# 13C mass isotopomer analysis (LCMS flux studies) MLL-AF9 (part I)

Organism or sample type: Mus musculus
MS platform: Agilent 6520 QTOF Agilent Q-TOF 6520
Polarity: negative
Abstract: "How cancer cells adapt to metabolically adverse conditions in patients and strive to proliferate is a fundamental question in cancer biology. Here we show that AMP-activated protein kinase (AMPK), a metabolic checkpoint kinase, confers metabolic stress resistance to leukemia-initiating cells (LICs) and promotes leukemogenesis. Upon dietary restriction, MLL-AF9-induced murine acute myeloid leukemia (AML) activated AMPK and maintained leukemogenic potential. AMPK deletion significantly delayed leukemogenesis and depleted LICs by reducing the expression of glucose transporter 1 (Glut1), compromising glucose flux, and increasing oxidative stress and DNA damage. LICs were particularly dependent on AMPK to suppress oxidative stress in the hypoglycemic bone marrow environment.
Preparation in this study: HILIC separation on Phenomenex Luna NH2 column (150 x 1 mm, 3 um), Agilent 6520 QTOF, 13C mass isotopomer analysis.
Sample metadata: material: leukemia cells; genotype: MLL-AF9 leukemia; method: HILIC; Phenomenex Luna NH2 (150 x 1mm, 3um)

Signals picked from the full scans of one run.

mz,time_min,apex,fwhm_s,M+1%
745.546,0.12,1.6e3,10,-
629.504,0.17,1.6e3,7,-
675.498,0.20,2.5e3,8,-
331.095,0.20,1.3e3,15,-
824.595,0.24,1.3e3,11,-
674.487,0.24,1.2e3,16,-
657.545,0.30,1.9e3,6,-
523.106,0.32,1.3e3,11,-
745.549,0.34,1.8e3,68,-
331.103,0.39,1.3e3,10,-
824.603,0.50,1.4e3,32,-
235.181,0.54,1.5e3,16,-
235.178,0.57,1.7e3,15,-
822.629,0.59,1.4e3,21,-
665.528,0.60,1.4e3,37,-
657.537,0.64,2.3e3,49,-
445.133,0.67,2.3e3,9,21
331.099,0.67,1.3e3,15,-
603.493,0.69,4.3e3,33,-
795.619,0.70,1.3e3,25,-
833.627,0.72,1.3e3,61,-
466.151,0.75,1.7e3,18,-
515.281,0.75,1.5e3,7,-
674.499,0.75,1.4e3,17,-
704.610,0.79,1.7e3,19,-
330.080,0.79,1.5e3,22,-
271.099,0.80,3.0e3,55,-
956.975,0.80,2.2e3,78,-
679.526,0.80,1.8e3,33,-
393.278,0.80,1.3e3,16,-
619.436,0.82,1.7e3,57,-
674.564,0.84,1.2e3,23,-
871.675,0.85,1.2e3,74,-
523.108,0.95,1.4e3,46,25
664.544,0.95,1.3e3,55,-
257.926,0.97,1.4e3,8,-
235.180,1.02,1.6e3,49,-
516.154,1.04,1.5e3,45,-
261.056,1.05,1.9e3,73,-
778.575,1.09,1.9e3,80,-
730.562,1.09,1.2e3,25,-
674.501,1.14,1.8e3,10,-
401.048,1.14,1.4e3,17,-
285.095,1.15,3.1e3,6,-
699.500,1.15,1.5e3,54,-
652.536,1.15,1.4e3,17,-
331.098,1.15,1.3e3,33,-
675.498,1.17,3.0e3,56,-
198.953,1.17,1.4e3,58,-
630.513,1.19,1.4e3,22,-
645.452,1.24,1.3e3,81,-
443.234,1.25,2.6e3,24,-
289.058,1.27,2.2e3,58,-
368.245,1.29,2.3e3,69,-
679.514,1.29,2.2e3,10,-
276.932,1.29,1.3e3,5,-
606.481,1.30,1.6e3,64,-
807.590,1.32,3.4e3,80,-
639.208,1.32,1.4e3,82,-
831.286,1.34,1.5e3,68,58
359.118,1.34,1.2e3,17,-
393.276,1.35,1.7e3,23,23
791.586,1.35,1.6e3,13,-
634.506,1.37,1.8e3,16,-
630.508,1.37,1.7e3,8,-
607.483,1.37,1.3e3,67,42
613.494,1.37,1.3e3,75,-
406.157,1.39,2.8e3,49,-
655.543,1.39,1.5e3,54,-
784.547,1.39,1.5e3,10,-
644.592,1.40,1.7e3,78,44
393.282,1.40,1.3e3,11,-
665.535,1.42,1.6e3,65,-
752.551,1.44,4.4e3,39,-
644.596,1.45,1.6e3,17,-
653.536,1.45,1.3e3,6,-
786.550,1.45,1.3e3,86,-
603.484,1.47,5.2e3,52,51
657.535,1.47,2.9e3,14,-
790.594,1.47,2.7e3,30,-
679.520,1.47,2.7e3,39,-
658.573,1.47,2.2e3,29,-
600.232,1.47,1.5e3,48,-
401.046,1.47,1.4e3,22,-
523.108,1.47,1.3e3,23,-
629.495,1.49,4.4e3,44,-
285.096,1.49,3.0e3,4,-
671.617,1.49,2.2e3,72,-
733.573,1.49,1.9e3,86,-
792.580,1.49,1.9e3,34,-
704.606,1.49,1.6e3,29,-
664.548,1.49,1.4e3,14,-
389.306,1.49,1.4e3,72,-
635.501,1.49,1.4e3,68,-
176.044,1.49,1.2e3,30,-
671.267,1.50,3.1e3,4,34
652.543,1.50,2.1e3,32,-
816.591,1.50,1.7e3,48,-
703.531,1.50,1.5e3,70,-
473.216,1.52,5.7e3,5,-
451.172,1.52,5.3e3,3,34
407.255,1.52,5.0e3,4,-
409.262,1.52,3.0e3,6,-
431.298,1.52,1.4e3,4,-
997.018,1.52,1.3e3,20,-
261.054,1.55,1.9e3,21,-
329.092,1.57,4.1e3,10,-
347.088,1.57,3.8e3,6,29
330.081,1.57,3.2e3,9,-
390.129,1.57,2.8e3,8,-
288.066,1.57,2.8e3,9,-
425.093,1.57,2.0e3,9,-
195.031,1.57,1.7e3,10,-
319.089,1.57,1.3e3,10,-
198.953,1.57,1.3e3,14,-
373.123,1.57,1.2e3,8,-
327.033,1.59,3.3e3,8,-
389.124,1.59,2.8e3,9,-
431.174,1.59,2.6e3,10,-
306.073,1.59,2.5e3,12,-
372.135,1.59,2.2e3,10,-
332.916,1.59,2.2e3,11,-
316.063,1.59,2.1e3,9,-
159.844,1.59,2.1e3,11,-
374.141,1.59,1.8e3,10,-
311.911,1.59,1.7e3,7,-
331.919,1.59,1.5e3,11,-
196.903,1.59,1.4e3,9,-
215.031,1.59,1.2e3,7,-
388.130,1.60,5.4e3,9,-
257.923,1.60,3.7e3,10,-
276.048,1.60,2.4e3,6,23
332.913,1.60,2.1e3,10,-
197.806,1.60,2.1e3,18,-
502.248,1.60,1.9e3,10,-
173.956,1.60,1.8e3,9,-
304.065,1.60,1.6e3,10,-
174.954,1.60,1.6e3,10,-
450.105,1.60,1.6e3,8,-
433.169,1.60,1.4e3,5,-
317.094,1.62,2.6e3,11,-
292.890,1.62,2.2e3,9,-
503.268,1.62,2.0e3,20,-
333.107,1.62,1.8e3,11,-
529.280,1.62,1.8e3,16,-
415.173,1.62,1.8e3,12,-
310.899,1.62,1.5e3,10,-
391.125,1.62,1.3e3,7,-
360.137,1.62,1.3e3,7,-
358.156,1.62,1.2e3,10,-
330.918,1.64,5.0e3,10,-
336.897,1.64,4.2e3,9,30
144.868,1.64,4.0e3,13,-
141.016,1.64,3.0e3,15,-
136.936,1.64,2.8e3,10,-
487.280,1.64,2.8e3,21,-
192.957,1.64,2.6e3,13,-
276.930,1.64,2.2e3,8,-
134.892,1.64,2.2e3,11,-
670.225,1.64,1.9e3,9,-
209.933,1.64,1.9e3,8,-
214.913,1.64,1.9e3,9,-
161.840,1.64,1.8e3,10,-
543.276,1.64,1.5e3,9,-
444.232,1.64,1.4e3,12,-
201.024,1.64,1.4e3,13,-
310.902,1.64,1.3e3,10,-
527.276,1.64,1.3e3,20,-
364.886,1.64,1.3e3,9,-
634.246,1.65,5.1e3,11,-
288.908,1.65,3.8e3,9,-
146.865,1.65,3.7e3,14,-
470.254,1.65,2.9e3,17,-
160.841,1.65,2.8e3,12,-
162.838,1.65,2.6e3,11,-
663.344,1.65,1.3e3,17,-
415.179,1.67,1.5e3,6,-
199.803,1.67,1.3e3,10,-
148.862,1.67,1.3e3,12,-
465.161,1.69,2.6e3,5,-
195.809,1.69,1.8e3,20,-
500.252,1.69,1.5e3,8,-
640.277,1.69,1.4e3,15,-
538.254,1.70,5.2e3,7,-
472.248,1.72,2.3e3,11,-
648.266,1.72,1.9e3,6,-
684.237,1.72,1.6e3,5,-
496.255,1.72,1.6e3,9,-
719.151,1.75,3.8e3,16,-
645.128,1.75,3.0e3,16,-
471.253,1.75,2.9e3,10,-
795.166,1.75,2.8e3,22,69
363.226,1.75,2.0e3,6,-
695.562,1.75,1.6e3,7,-
571.112,1.75,1.6e3,16,-
443.220,1.75,1.5e3,6,-
648.129,1.75,1.2e3,15,-
573.109,1.75,1.2e3,16,-
723.594,1.77,3.8e3,11,-
793.168,1.77,2.8e3,19,-
